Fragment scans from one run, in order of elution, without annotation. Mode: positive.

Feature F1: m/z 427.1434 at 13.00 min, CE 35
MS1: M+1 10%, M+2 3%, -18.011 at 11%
Major, > 15 % | 390.9908 325.0489 264.8813 246.8763 228.9124
Minor, ≤ 15 % | 408.9439 373.1882 355.2048 306.9016 288.9500 270.9779 258.8640 198.9067 163.0037

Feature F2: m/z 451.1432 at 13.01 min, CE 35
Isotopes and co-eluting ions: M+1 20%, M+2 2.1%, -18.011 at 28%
Major, > 15 % | 433.0274 415.1749 397.1389 307.1518 289.0528 271.0847 253.0783 241.1286 213.0659 162.8418
Minor, ≤ 15 % | 390.9119 349.1213 224.9838 144.9834

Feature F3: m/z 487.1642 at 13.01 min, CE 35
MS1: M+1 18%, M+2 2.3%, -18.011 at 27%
Major, > 15 % | 470.2971 469.0002 452.0402 362.0078 325.8849 324.9493
Minor, ≤ 15 % | 474.5045 471.3099 428.3742 398.0888 289.9196 288.9922 259.9011 259.0438

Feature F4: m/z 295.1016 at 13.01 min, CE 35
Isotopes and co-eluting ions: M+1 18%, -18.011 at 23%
Major, > 15 % | 276.9582 258.9927 216.8913 162.9691 144.9242
Minor, ≤ 15 % | 264.7809 249.2725 247.0376 241.0233 234.9897 228.8968 199.0539 192.8825 133.0453

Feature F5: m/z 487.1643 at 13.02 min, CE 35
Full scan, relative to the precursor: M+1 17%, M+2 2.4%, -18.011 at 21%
Major, > 15 % | 451.0274 324.9345 288.9021
Minor, ≤ 15 % | 469.2067 468.5448 433.0311 415.0949 307.0260 271.1024 162.9672

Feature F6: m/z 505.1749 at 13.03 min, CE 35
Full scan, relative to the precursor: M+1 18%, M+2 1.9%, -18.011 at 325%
Major, > 15 % | 496.5085 489.3926 487.4209 467.0608 415.0693 413.8666 342.9901 339.2523 333.2028 324.9772 288.9866 271.2451
Minor, ≤ 15 % | 390.9699 260.2266

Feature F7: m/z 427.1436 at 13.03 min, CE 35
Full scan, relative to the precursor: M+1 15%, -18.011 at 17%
Major, > 15 % | 409.2638 391.0329 325.0477 265.0480 246.9393 228.9622 198.8160
Minor, ≤ 15 % | 414.9712 381.1788 372.9714 343.0185 288.9519 211.0125 163.1852

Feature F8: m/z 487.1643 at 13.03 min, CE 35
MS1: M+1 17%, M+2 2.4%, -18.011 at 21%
Major, > 15 % | 470.2799 442.4687 441.2704 434.0396 416.4422 362.1876 353.2160 326.1230 325.0364 322.9749 281.0341
Minor, ≤ 15 % | 452.2509 446.1156 316.0657

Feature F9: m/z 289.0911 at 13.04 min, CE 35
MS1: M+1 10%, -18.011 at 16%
Major, > 15 % | 271.0323 253.1056 242.9792 144.9688 126.9987
Minor, ≤ 15 % | 229.0069 225.1478 210.9974 202.9937 198.9890 181.0502 173.0226 162.8399 117.0108

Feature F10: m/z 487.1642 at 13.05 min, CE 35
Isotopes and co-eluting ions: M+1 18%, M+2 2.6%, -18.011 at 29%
Major, > 15 % | 451.2668 325.0819 288.8882
Minor, ≤ 15 % | 468.7609 433.1370 415.1863 307.0521 270.9179 252.9847 247.0538 162.9979

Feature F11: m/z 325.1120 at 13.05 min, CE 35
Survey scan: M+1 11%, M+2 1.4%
Major, > 15 % | 308.0236 290.1247 272.0133 269.1615
Minor, ≤ 15 % | 268.2569 260.2165 253.9523 248.0642 230.0813 163.9953 162.9667 145.9344 144.9817 126.9185

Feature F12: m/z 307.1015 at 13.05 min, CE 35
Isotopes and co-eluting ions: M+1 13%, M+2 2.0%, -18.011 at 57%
Major, > 15 % | 289.0555 271.0394
Minor, ≤ 15 % | 279.1047 261.0652 258.8218 252.9509 243.0323 241.1501 229.0498 225.0515 198.9724 162.9274 144.9188 127.0077

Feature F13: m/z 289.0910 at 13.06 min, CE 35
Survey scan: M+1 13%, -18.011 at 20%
Major, > 15 % | 271.0870 253.1548
Minor, ≤ 15 % | 259.0961 243.0881 241.0628 229.0810 225.0486 211.0474 202.9877 199.0419 181.0955 172.9955 144.9477 126.9426

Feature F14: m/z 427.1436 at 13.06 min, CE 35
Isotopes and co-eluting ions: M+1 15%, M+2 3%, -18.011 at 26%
Major, > 15 % | 409.0000 324.9670 264.9825 246.9084 229.0115
Minor, ≤ 15 % | 391.1447 381.1198 372.9973 366.9378 355.2638 348.7988 289.2333 253.1242 198.8302

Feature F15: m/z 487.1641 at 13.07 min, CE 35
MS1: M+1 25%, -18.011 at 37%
Major, > 15 % | 451.0811 324.9426 288.8781
Minor, ≤ 15 % | 469.2620 433.1793 415.0020 307.0488 271.0237 253.1585 229.0699 162.9204 161.9279 144.8638

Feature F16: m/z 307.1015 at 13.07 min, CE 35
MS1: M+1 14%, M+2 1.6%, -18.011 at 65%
Major, > 15 % | 289.1336 271.1680 243.0318
Minor, ≤ 15 % | 278.9503 261.0836 253.0729 240.8502 228.9800 225.0763 218.9208 199.0649 163.0207 144.9907 126.8537

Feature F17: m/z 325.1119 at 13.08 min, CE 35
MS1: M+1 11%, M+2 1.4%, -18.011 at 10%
Major, > 15 % | 307.9142 289.9093 272.0749 269.2775 259.8110 254.1840 162.9413
Minor, ≤ 15 % | 316.6736 277.9302 268.2157 230.2320 222.8662 163.8498 145.8492

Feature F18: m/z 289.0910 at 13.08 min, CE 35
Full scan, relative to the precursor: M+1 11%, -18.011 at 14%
Major, > 15 % | 271.0432 253.0399 243.1019 126.9784
Minor, ≤ 15 % | 261.0315 229.0312 225.0669 223.0693 211.0417 199.0241 181.0787 173.0018 144.8602 116.9691

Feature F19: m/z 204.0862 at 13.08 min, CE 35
Major, > 15 % | 185.9964 167.8954 156.0082 144.9964 143.9460 138.0151 127.0183 125.9494 113.9803 95.8809
Minor, ≤ 15 % | 187.0590 162.0168 149.9338 83.9482

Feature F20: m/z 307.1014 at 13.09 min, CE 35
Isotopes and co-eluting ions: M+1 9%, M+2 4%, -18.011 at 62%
Major, > 15 % | 289.0960 270.9976
Minor, ≤ 15 % | 278.9748 277.1003 261.0307 253.0809 242.9991 240.8979 229.0338 204.0551 199.0724 162.9095 145.0032 126.9718

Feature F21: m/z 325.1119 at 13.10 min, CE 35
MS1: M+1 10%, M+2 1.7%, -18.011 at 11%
Major, > 15 % | 307.9845 290.0189 271.9332 269.2148 268.2998
Minor, ≤ 15 % | 296.0941 270.2379 264.2324 260.0121 233.2194 229.1002 216.8828 162.9827 144.8696

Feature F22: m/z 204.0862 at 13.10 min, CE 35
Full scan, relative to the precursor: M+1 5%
Major, > 15 % | 185.9856 167.9475 155.9969 145.0200 143.9050 137.9141 125.9181 113.9019 95.8832
Minor, ≤ 15 % | 186.9723 161.9102 149.9806 126.9485 83.8965

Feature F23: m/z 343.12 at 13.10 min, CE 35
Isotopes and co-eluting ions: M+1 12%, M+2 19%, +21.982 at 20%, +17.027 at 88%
Major, > 15 % | 326.0315 325.0744 289.8282 253.0033
Minor, ≤ 15 % | 321.3969 315.1957 308.0070 306.7920 291.3222 288.8150 282.8830 278.7278 259.9630 170.9910

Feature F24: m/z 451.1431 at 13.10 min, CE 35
Major, > 15 % | 433.2334 432.4569 415.1745 289.1627 271.1443
Minor, ≤ 15 % | 442.1291 373.1656 361.1086 307.1039 259.0645 241.0721 228.9315 213.1015 162.8965

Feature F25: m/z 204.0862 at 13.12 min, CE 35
Major, > 15 % | 186.0567 168.0143 155.9845 145.0087 143.9174 138.0354 125.9331 113.9108 96.0066
Minor, ≤ 15 % | 187.0649 162.1808 150.0071 127.0286 83.9998

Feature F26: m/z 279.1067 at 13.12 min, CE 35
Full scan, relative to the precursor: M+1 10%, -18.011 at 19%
Major, > 15 % | 261.0765 231.0111 219.2427
Minor, ≤ 15 % | 251.2077 248.0430 233.2085 225.1076 215.2399 205.1471 201.2588 179.0803 177.2073 164.9732 139.1190

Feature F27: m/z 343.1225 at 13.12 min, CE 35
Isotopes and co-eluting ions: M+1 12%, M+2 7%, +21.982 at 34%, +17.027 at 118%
Major, > 15 % | 326.0390 325.1136 315.3261 308.1872 289.9457 283.0574 278.2817 271.9559
Minor, ≤ 15 % | 333.6730 307.0765 298.1409 265.1338 223.0833 213.0291

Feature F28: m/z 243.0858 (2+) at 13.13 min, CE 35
Major, > 15 % | 225.0166 207.0424
Minor, ≤ 15 % | 215.1068 213.0888 197.0783 195.0513 189.0408 183.0703 181.0261 179.0109 177.0980 175.0031 165.0439 152.9370

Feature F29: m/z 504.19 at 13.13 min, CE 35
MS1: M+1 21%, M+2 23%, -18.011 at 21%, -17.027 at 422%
Major, > 15 % | 486.3382 342.9066 324.8031 324.1549 162.0545
Minor, ≤ 15 % | 488.0893 469.0780 468.1651 454.9556 398.0107 341.9213 288.8723 206.9939 162.8405

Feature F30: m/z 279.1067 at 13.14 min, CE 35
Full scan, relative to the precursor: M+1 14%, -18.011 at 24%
Major, > 15 % | 261.0931 242.9795 230.9990 224.9124 218.9948 164.8584
Minor, ≤ 15 % | 250.9769 233.1100 217.1395 213.1490 206.8713 201.0546 183.1975 174.9209

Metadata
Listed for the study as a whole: food metagenome, blank sample
Acquired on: LTQ-FT (Thermo Fisher Scientific)
Run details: food: Lactic acid bacteria beverages; organism: food metagenome
Title: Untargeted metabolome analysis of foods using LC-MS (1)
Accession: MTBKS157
